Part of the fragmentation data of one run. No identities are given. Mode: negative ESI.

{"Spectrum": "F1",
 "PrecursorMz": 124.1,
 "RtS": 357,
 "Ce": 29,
 "Mz": [61.7, 79.0, 79.7, 80.7, 90.7, 92.9, 96.8, 103.9, 106.9, 108.8, 123.8],
 "rel": [31, 8, 20, 5, 37, 1, 6, 2, 2, 7, 100]}

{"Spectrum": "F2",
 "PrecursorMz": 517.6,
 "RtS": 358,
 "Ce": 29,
 "Mz": [341.4, 385.4, 386.4, 427.5, 428.6, 487.5, 488.3, 501.3, 517.4],
 "rel": [4, 71, 20, 100, 30, 5, 2, 2, 8]}

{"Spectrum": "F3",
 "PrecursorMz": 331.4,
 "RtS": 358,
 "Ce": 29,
 "Mz": [313.3, 314.2, 331.3],
 "rel": [100, 23, 24]}

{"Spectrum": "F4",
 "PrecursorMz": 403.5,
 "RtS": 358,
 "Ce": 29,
 "Mz": [148.8, 313.3, 314.4, 331.4, 332.4, 385.4, 387.4, 388.4],
 "rel": [12, 75, 17, 15, 4, 2, 100, 27]}

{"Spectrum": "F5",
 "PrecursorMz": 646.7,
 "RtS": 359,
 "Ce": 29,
 "Mz": [237.3, 263.3, 347.4, 364.4, 365.4, 366.4, 390.4, 391.4, 406.4, 598.7, 599.8, 614.8, 615.7, 616.8, 617.7, 627.7, 628.7, 629.7],
 "rel": [6, 20, 11, 37, 64, 15, 100, 28, 20, 16, 6, 33, 26, 82, 31, 89, 50, 19]}

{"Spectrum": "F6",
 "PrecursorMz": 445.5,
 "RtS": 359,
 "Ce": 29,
 "Mz": [191.0, 295.3, 313.3, 314.4, 331.3, 332.3, 415.5, 416.5, 427.4, 428.5],
 "rel": [12, 5, 100, 22, 18, 4, 40, 13, 14, 6]}

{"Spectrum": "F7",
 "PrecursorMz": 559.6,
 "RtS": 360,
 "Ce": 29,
 "Mz": [427.5, 428.5],
 "rel": [100, 35]}

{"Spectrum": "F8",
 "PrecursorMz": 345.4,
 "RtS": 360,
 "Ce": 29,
 "Mz": [313.3, 314.3, 331.3, 332.3],
 "rel": [100, 24, 27, 7]}

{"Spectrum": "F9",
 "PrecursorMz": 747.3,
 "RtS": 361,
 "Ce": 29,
 "Mz": [249.2, 251.1, 255.2, 256.2, 277.1, 279.2, 280.3, 415.2, 416.4, 487.2, 489.4, 507.4, 513.2, 655.7],
 "rel": [4, 58, 16, 3, 100, 28, 4, 9, 2, 6, 4, 4, 8, 2]}

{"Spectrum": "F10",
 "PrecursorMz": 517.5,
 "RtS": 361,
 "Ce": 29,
 "Mz": [341.3, 384.7, 385.4, 386.4, 427.5, 428.6, 488.5, 517.6],
 "rel": [3, 5, 61, 21, 100, 29, 3, 6]}

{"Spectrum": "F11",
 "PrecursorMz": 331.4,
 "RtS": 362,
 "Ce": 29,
 "Mz": [313.3, 314.3, 331.3],
 "rel": [100, 23, 24]}

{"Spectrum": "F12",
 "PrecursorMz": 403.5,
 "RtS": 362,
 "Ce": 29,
 "Mz": [148.9, 313.3, 314.4, 331.3, 332.3, 387.4, 388.4],
 "rel": [11, 75, 17, 16, 4, 100, 27]}

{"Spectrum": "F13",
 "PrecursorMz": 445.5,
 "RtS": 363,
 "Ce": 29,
 "Mz": [191.1, 295.3, 313.4, 314.3, 331.3, 332.4, 415.5, 416.5, 427.3, 428.5],
 "rel": [12, 5, 100, 18, 19, 5, 37, 12, 14, 5]}

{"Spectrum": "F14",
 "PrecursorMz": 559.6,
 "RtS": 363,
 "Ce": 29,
 "Mz": [427.4, 428.4],
 "rel": [100, 31]}

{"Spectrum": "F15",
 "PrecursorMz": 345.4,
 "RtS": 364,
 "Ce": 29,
 "Mz": [313.3, 314.3, 331.4, 332.3],
 "rel": [100, 24, 28, 7]}

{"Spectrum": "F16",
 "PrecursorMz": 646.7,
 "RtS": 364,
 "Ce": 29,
 "Mz": [263.3, 347.4, 363.9, 364.7, 365.5, 366.4, 390.4, 391.4, 406.4, 598.7, 614.0, 614.8, 615.9, 616.7, 617.8, 627.7, 628.7, 629.8],
 "rel": [24, 15, 10, 37, 54, 15, 100, 30, 20, 12, 9, 27, 32, 66, 33, 78, 34, 14]}

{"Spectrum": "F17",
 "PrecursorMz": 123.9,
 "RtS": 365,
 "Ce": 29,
 "Mz": [60.1, 61.7, 79.3, 79.9, 90.8, 104.9, 107.9, 108.8, 123.7],
 "rel": [1, 43, 14, 21, 50, 4, 2, 7, 100]}

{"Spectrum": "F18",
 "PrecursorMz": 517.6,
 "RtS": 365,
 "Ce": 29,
 "Mz": [280.2, 341.2, 385.3, 386.3, 427.4, 428.4, 487.3, 488.5, 517.5],
 "rel": [2, 4, 71, 19, 100, 33, 4, 2, 6]}

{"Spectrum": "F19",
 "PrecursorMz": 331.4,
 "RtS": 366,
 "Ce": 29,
 "Mz": [313.2, 314.2, 331.3],
 "rel": [100, 24, 25]}

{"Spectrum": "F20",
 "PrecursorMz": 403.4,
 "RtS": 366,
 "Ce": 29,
 "Mz": [148.9, 313.3, 314.3, 331.4, 332.4, 385.3, 387.4, 388.4],
 "rel": [12, 79, 18, 16, 4, 2, 100, 31]}

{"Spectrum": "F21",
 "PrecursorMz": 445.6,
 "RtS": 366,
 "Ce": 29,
 "Mz": [191.0, 295.3, 313.4, 314.4, 331.4, 332.4, 415.4, 416.5, 427.4, 428.4],
 "rel": [12, 5, 100, 18, 20, 4, 39, 12, 15, 5]}

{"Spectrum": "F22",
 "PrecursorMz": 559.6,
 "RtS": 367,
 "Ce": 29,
 "Mz": [427.4, 428.4],
 "rel": [100, 31]}

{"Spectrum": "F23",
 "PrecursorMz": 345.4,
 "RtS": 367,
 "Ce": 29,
 "Mz": [313.3, 314.2, 331.3, 332.3],
 "rel": [100, 23, 27, 8]}

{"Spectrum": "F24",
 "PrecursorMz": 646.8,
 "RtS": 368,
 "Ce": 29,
 "Mz": [263.1, 347.3, 364.4, 365.5, 366.5, 390.3, 391.4, 406.4, 407.5, 598.7, 599.8, 614.7, 615.7, 616.7, 617.7, 627.7, 628.7, 629.7],
 "rel": [19, 13, 40, 59, 15, 100, 29, 21, 5, 14, 6, 31, 26, 84, 32, 68, 39, 13]}

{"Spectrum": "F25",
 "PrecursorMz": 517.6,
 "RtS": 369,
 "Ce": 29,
 "Mz": [341.3, 385.3, 386.4, 427.3, 428.4, 487.4, 488.4, 517.6],
 "rel": [3, 68, 17, 100, 32, 6, 4, 9]}

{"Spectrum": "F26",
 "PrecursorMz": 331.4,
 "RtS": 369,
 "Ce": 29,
 "Mz": [313.3, 314.2, 331.2],
 "rel": [100, 23, 24]}

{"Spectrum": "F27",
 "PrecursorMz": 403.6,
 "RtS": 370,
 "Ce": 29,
 "Mz": [148.8, 313.3, 314.3, 331.4, 332.3, 385.4, 387.4, 388.4],
 "rel": [12, 80, 16, 16, 3, 2, 100, 32]}

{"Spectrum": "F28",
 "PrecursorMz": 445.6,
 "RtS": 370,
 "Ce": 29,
 "Mz": [176.9, 191.0, 295.3, 313.3, 314.4, 331.3, 332.4, 415.3, 416.4, 427.4, 428.5],
 "rel": [2, 12, 5, 100, 21, 17, 5, 39, 14, 15, 5]}

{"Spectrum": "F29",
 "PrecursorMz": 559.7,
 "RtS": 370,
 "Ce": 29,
 "Mz": [427.4, 428.4],
 "rel": [100, 33]}

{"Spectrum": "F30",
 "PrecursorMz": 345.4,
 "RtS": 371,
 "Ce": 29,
 "Mz": [313.2, 314.2, 331.2, 332.3],
 "rel": [100, 24, 28, 7]}

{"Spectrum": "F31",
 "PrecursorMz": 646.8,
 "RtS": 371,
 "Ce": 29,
 "Mz": [237.2, 263.2, 347.4, 364.4, 365.4, 366.4, 390.5, 391.5, 406.4, 598.8, 599.8, 614.7, 615.7, 616.7, 617.8, 627.6, 628.7, 629.6],
 "rel": [7, 24, 12, 37, 66, 17, 100, 31, 19, 15, 7, 34, 23, 83, 37, 68, 34, 15]}

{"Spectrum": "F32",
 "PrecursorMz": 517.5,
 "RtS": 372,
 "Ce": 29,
 "Mz": [341.5, 385.3, 386.4, 427.4, 428.4, 487.5, 488.5, 517.7],
 "rel": [2, 71, 21, 100, 35, 4, 2, 7]}

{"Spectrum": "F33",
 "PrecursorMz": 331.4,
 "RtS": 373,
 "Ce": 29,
 "Mz": [313.4, 314.3, 331.3],
 "rel": [100, 22, 25]}

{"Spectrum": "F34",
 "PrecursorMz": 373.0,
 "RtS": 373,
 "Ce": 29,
 "Mz": [331.3, 341.4, 342.4, 345.2, 354.4, 355.3, 356.3, 359.5, 360.5, 373.3],
 "rel": [3, 100, 9, 2, 6, 14, 2, 32, 5, 5]}

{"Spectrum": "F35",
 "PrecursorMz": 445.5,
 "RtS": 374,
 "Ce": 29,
 "Mz": [190.9, 295.4, 313.4, 314.4, 331.4, 332.4, 415.5, 416.5, 427.4, 428.5],
 "rel": [11, 6, 100, 19, 17, 5, 37, 12, 13, 5]}

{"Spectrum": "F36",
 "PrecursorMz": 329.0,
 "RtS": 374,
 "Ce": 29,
 "Mz": [185.0, 199.9, 229.2, 245.2, 255.1, 272.1, 282.1, 284.1, 285.2, 292.4, 293.3, 296.8, 311.1, 312.2, 312.9, 329.2],
 "rel": [3, 2, 5, 2, 7, 4, 5, 6, 15, 7, 7, 4, 100, 16, 6, 10]}

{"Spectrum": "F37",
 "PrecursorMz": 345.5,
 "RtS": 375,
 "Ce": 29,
 "Mz": [313.3, 314.3, 331.2, 332.3],
 "rel": [100, 22, 29, 8]}

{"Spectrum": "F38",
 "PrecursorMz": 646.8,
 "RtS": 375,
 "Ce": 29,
 "Mz": [237.1, 263.3, 347.4, 364.4, 365.4, 366.3, 390.3, 391.4, 406.4, 407.4, 598.8, 614.7, 615.7, 616.7, 617.7, 627.7, 628.7, 629.8],
 "rel": [8, 24, 14, 42, 62, 16, 97, 33, 20, 9, 15, 38, 22, 79, 35, 100, 49, 20]}

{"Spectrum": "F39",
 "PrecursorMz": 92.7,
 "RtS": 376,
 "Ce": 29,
 "Mz": [60.1, 60.9, 89.9, 92.8],
 "rel": [1, 1, 1, 100]}

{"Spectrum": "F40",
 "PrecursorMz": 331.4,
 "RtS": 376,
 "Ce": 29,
 "Mz": [313.4, 314.4, 331.3],
 "rel": [100, 20, 24]}

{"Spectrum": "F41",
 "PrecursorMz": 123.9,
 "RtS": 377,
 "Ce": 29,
 "Mz": [59.0, 59.9, 61.7, 79.6, 90.9, 96.9, 103.9, 105.0, 123.8],
 "rel": [4, 9, 55, 57, 15, 3, 3, 9, 100]}

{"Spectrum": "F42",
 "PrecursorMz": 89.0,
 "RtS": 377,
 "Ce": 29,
 "Mz": [87.9, 88.8],
 "rel": [14, 100]}

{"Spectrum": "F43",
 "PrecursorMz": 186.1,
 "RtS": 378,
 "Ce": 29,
 "Mz": [90.9, 91.8, 92.9, 110.8, 116.0, 121.8, 122.8, 124.0, 124.9, 134.8, 140.9, 147.0, 148.0, 155.1, 165.9, 166.9, 168.0, 169.1],
 "rel": [19, 27, 17, 8, 13, 9, 14, 42, 35, 9, 21, 31, 30, 12, 34, 100, 43, 10]}

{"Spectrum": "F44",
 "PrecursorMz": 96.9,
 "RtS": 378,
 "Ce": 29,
 "Mz": [52.8, 96.7],
 "rel": [3, 100]}

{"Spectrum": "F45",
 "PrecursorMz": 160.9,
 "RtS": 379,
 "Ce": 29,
 "Mz": [58.8, 72.8, 82.8, 84.7, 88.8, 96.9, 98.7, 100.9, 112.8, 114.8, 116.8, 118.0, 128.8, 129.9, 130.9, 132.9, 142.7, 161.1],
 "rel": [9, 22, 8, 6, 19, 14, 8, 27, 25, 8, 100, 4, 5, 9, 57, 40, 22, 14]}

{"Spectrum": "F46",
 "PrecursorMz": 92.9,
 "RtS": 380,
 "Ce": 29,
 "Mz": [61.9, 73.9, 92.8],
 "rel": [1, 1, 100]}

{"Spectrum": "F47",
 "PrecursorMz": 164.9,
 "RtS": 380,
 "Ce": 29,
 "Mz": [60.8, 73.7, 74.9, 75.9, 86.7, 92.8, 100.9, 101.8, 120.2, 120.9, 131.7, 133.0, 136.0, 136.9, 147.0, 147.9, 148.9, 164.8],
 "rel": [13, 25, 23, 11, 12, 23, 27, 18, 24, 73, 25, 55, 40, 100, 54, 12, 70, 41]}

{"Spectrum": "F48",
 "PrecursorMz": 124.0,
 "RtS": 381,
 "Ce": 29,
 "Mz": [59.8, 61.8, 78.3, 79.7, 90.8, 91.8, 96.8, 104.3, 105.0, 105.8, 124.0],
 "rel": [6, 100, 3, 74, 7, 4, 3, 6, 18, 3, 71]}

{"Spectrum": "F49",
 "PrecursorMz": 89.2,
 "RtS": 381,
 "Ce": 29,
 "Mz": [75.0],
 "rel": [100]}

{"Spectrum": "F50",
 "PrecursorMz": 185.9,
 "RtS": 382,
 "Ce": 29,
 "Mz": [90.8, 91.8, 92.8, 115.9, 116.8, 122.0, 122.8, 123.9, 125.0, 140.9, 145.9, 146.9, 148.0, 149.1, 154.8, 165.9, 167.0, 168.0],
 "rel": [17, 18, 21, 18, 12, 16, 16, 24, 33, 20, 15, 33, 32, 17, 9, 41, 100, 33]}

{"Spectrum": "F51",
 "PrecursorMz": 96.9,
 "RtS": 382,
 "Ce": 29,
 "Mz": [52.7, 96.7],
 "rel": [3, 100]}

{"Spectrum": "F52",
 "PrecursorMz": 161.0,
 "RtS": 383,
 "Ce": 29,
 "Mz": [58.8, 72.8, 82.8, 84.8, 86.8, 88.9, 96.8, 98.9, 100.7, 112.8, 114.8, 116.8, 130.0, 130.9, 132.1, 132.9, 142.8, 160.9],
 "rel": [14, 42, 13, 17, 10, 24, 33, 10, 58, 47, 25, 100, 20, 86, 14, 60, 29, 29]}

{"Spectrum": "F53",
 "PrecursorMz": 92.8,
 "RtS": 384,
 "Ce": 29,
 "Mz": [91.8, 92.7],
 "rel": [9, 100]}

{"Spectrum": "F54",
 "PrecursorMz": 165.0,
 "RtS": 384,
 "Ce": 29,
 "Mz": [73.8, 74.8, 86.7, 92.9, 100.8, 102.0, 120.9, 131.7, 132.9, 133.9, 136.0, 136.8, 146.0, 147.0, 148.1, 148.8, 149.9, 165.0],
 "rel": [26, 26, 11, 26, 23, 36, 65, 14, 32, 14, 38, 100, 11, 52, 12, 71, 14, 23]}

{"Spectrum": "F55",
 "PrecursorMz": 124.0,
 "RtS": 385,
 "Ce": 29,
 "Mz": [59.7, 60.8, 61.7, 79.6, 90.7, 91.8, 92.9, 103.8, 105.0, 106.0, 123.9],
 "rel": [3, 3, 100, 89, 3, 7, 4, 12, 17, 3, 38]}

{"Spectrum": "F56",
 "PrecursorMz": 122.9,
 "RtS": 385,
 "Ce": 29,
 "Mz": [58.8, 59.7, 77.9, 90.8, 93.8, 103.7, 104.7, 122.9],
 "rel": [2, 4, 6, 3, 2, 7, 4, 100]}

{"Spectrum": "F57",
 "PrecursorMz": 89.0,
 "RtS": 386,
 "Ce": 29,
 "Mz": [74.9, 88.9],
 "rel": [1, 100]}

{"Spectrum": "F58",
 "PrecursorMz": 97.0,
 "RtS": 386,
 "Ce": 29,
 "Mz": [52.7, 96.7],
 "rel": [3, 100]}

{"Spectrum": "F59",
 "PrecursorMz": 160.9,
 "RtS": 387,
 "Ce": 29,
 "Mz": [58.8, 72.8, 82.8, 84.7, 86.6, 88.8, 96.9, 98.8, 100.9, 112.7, 114.8, 116.8, 129.1, 130.1, 130.9, 132.7, 143.0, 160.9],
 "rel": [14, 35, 11, 9, 8, 26, 23, 13, 45, 22, 8, 100, 8, 11, 81, 63, 26, 26]}

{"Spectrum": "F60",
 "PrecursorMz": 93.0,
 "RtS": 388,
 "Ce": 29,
 "Mz": [91.8, 92.8],
 "rel": [10, 100]}

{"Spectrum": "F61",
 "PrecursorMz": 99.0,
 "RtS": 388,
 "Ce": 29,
 "Mz": [54.8, 98.7],
 "rel": [4, 100]}

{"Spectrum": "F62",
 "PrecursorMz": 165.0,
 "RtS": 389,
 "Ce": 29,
 "Mz": [73.9, 74.8, 86.7, 92.9, 100.9, 101.9, 102.8, 118.8, 120.8, 132.0, 132.9, 133.9, 135.0, 135.9, 136.9, 146.9, 148.9, 164.9],
 "rel": [28, 27, 20, 27, 28, 83, 19, 15, 49, 26, 54, 15, 11, 33, 100, 59, 90, 43]}

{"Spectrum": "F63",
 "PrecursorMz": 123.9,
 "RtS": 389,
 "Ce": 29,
 "Mz": [60.0, 61.7, 79.5, 91.9, 92.9, 103.9, 104.8, 105.8, 123.8],
 "rel": [5, 100, 76, 4, 6, 9, 21, 2, 32]}

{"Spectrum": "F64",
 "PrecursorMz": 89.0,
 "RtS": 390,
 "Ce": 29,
 "Mz": [74.9, 76.0, 88.7],
 "rel": [1, 1, 100]}

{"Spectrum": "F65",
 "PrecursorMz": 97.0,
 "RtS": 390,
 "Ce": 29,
 "Mz": [52.7, 96.6],
 "rel": [3, 100]}

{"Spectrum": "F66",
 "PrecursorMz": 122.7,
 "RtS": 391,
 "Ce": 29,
 "Mz": [58.7, 59.8, 77.7, 90.8, 94.0, 103.8, 104.9, 107.8, 122.8],
 "rel": [2, 5, 6, 2, 2, 6, 6, 2, 100]}

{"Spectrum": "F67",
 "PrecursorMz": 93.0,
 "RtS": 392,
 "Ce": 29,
 "Mz": [71.0, 73.8, 92.8],
 "rel": [1, 1, 100]}

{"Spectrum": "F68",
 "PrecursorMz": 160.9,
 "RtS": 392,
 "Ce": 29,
 "Mz": [58.7, 72.8, 82.8, 84.8, 88.9, 96.9, 98.6, 100.8, 112.8, 115.2, 116.8, 128.9, 130.0, 131.0, 132.3, 133.0, 142.8, 161.0],
 "rel": [18, 32, 8, 14, 20, 18, 15, 100, 25, 13, 95, 9, 9, 98, 18, 58, 22, 26]}

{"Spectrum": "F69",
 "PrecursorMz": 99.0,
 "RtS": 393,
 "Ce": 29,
 "Mz": [54.7, 98.7],
 "rel": [3, 100]}

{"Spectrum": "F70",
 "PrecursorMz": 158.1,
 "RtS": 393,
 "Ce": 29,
 "Mz": [97.0, 113.0, 114.9, 126.9, 128.9, 138.9, 158.0],
 "rel": [1, 2, 1, 1, 1, 2, 100]}

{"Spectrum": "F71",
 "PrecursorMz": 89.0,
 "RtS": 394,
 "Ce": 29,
 "Mz": [88.7],
 "rel": [100]}

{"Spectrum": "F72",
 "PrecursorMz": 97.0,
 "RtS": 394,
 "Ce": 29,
 "Mz": [52.8, 96.7],
 "rel": [3, 100]}

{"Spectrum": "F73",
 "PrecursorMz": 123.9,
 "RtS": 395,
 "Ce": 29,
 "Mz": [59.7, 61.8, 79.6, 91.9, 92.8, 103.9, 104.9, 105.9, 123.8],
 "rel": [2, 100, 83, 3, 4, 11, 23, 6, 29]}

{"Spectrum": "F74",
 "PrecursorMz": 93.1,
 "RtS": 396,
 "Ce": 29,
 "Mz": [73.9, 92.7],
 "rel": [1, 100]}

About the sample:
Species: Nicotiana tabacum
Preparation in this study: Lyophilized leaf (6 mg) extracted in methanol with recovery standards on a MicroLab STAR system; split for LC and GC. LC-MS on Thermo LTQ in positive and negative ion modes.
Method: LC-MS negative ion mode, Thermo LTQ
Material: leaf
Strain: White Burley
Dataset: M-CMV infected Nicotiana tabacum
